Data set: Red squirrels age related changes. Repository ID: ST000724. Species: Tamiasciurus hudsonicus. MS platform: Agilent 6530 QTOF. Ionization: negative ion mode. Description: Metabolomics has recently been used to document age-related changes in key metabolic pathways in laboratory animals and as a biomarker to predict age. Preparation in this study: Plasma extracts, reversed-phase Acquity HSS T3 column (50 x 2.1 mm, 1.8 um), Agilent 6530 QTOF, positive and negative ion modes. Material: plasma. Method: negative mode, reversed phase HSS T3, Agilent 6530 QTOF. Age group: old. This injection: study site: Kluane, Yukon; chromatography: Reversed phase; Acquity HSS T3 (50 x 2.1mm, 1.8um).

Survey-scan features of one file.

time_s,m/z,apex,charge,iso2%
269,189.011,1.6e3,-,-
269,145.044,1.8e3,-,-
269,265.031,1.7e3,-,-
270,281.101,4.0e3,-,-
270,187.015,5.4e3,1,-
274,205.839,2.5e3,-,-
274,207.836,2.3e3,-,-
281,164.929,1.5e3,-,-
281,259.996,1.5e3,-,-
283,131.071,7.6e3,1,-
283,259.129,4.1e3,1,-
286,138.056,5.8e3,1,-
286,182.046,2.9e3,-,-
287,219.123,1.5e3,-,-
292,187.014,5.2e3,1,36
292,265.030,1.7e3,-,-
293,281.100,6.7e3,1,-
293,254.929,2.2e3,-,-
294,160.842,7.7e3,1,-
294,369.082,2.0e3,-,-
295,330.096,6.5e3,1,-
295,214.028,4.3e3,-,-
295,291.894,2.6e3,-,-
295,308.113,2.5e3,1,-
295,289.898,2.3e3,-,-
295,340.890,2.2e3,-,-
296,236.009,5.4e3,-,-
296,379.092,3.8e3,1,-
296,357.110,3.7e3,1,-
296,338.893,2.7e3,-,-
296,134.060,2.4e3,-,-
296,246.038,8.5e3,1,-
296,162.839,7.2e3,1,35
296,255.822,4.2e3,-,-
296,257.819,3.4e3,-,-
296,557.261,3.3e3,1,-
296,238.007,1.7e3,-,-
297,165.020,3.1e3,1,-
301,175.092,1.5e3,-,-
301,369.083,4.0e3,-,-
302,370.104,1.5e3,-,-
302,161.046,1.9e3,-,-
302,215.033,1.5e3,-,-
304,121.029,7.0e3,-,-
306,370.115,1.5e3,-,-
308,203.082,1.6e3,-,-
310,293.114,1.9e3,-,-
311,355.068,6.4e3,1,-
315,340.995,2.7e3,-,-
316,257.071,2.1e3,1,-
316,164.928,1.5e3,-,-
317,193.049,1.5e3,-,-
321,261.103,5.0e3,1,17
321,259.108,3.3e3,1,-
322,151.039,2.0e3,-,-
325,175.097,3.0e3,-,-
328,262.910,3.9e3,-,-
328,197.006,3.9e3,-,-
328,261.902,3.3e3,-,-
328,201.077,2.5e3,-,-
328,359.037,2.5e3,1,-
328,263.903,2.2e3,-,-
328,297.064,1.0e4,1,-
328,266.995,3.5e3,-,-
328,222.015,1.9e3,-,-
329,264.907,2.5e3,-,-
329,131.071,2.0e3,-,-
332,203.092,3.7e3,1,-
339,363.144,1.8e3,-,-
339,59.015,4.3e3,-,-
340,199.059,7.6e3,1,-
340,216.123,6.0e3,1,-
340,189.030,3.1e3,1,36
345,299.077,9.1e3,1,-
345,250.026,1.7e3,-,-
346,260.054,3.0e3,-,-
348,151.038,1.7e3,-,-
350,250.072,3.8e3,1,-
352,162.839,5.9e3,-,-
352,164.836,2.2e3,-,-
352,181.047,2.0e3,-,-
353,292.888,1.6e3,-,-
353,233.007,5.3e3,1,-
353,121.029,5.1e3,1,-
353,290.893,1.9e3,-,-
354,222.978,2.7e3,1,43
354,290.890,2.3e3,-,-
354,325.861,1.7e3,-,-
356,188.092,3.7e3,-,-
358,173.081,2.4e3,-,-
360,189.113,4.2e3,-,-
360,207.051,1.5e3,-,-
364,170.082,1.9e3,-,-
367,164.928,1.9e3,-,-
371,205.839,2.6e3,-,-
371,189.113,1.5e3,-,-
374,275.023,1.5e3,-,-
379,131.071,9.7e3,1,-
386,135.045,2.7e3,1,-
386,299.076,2.4e3,-,-
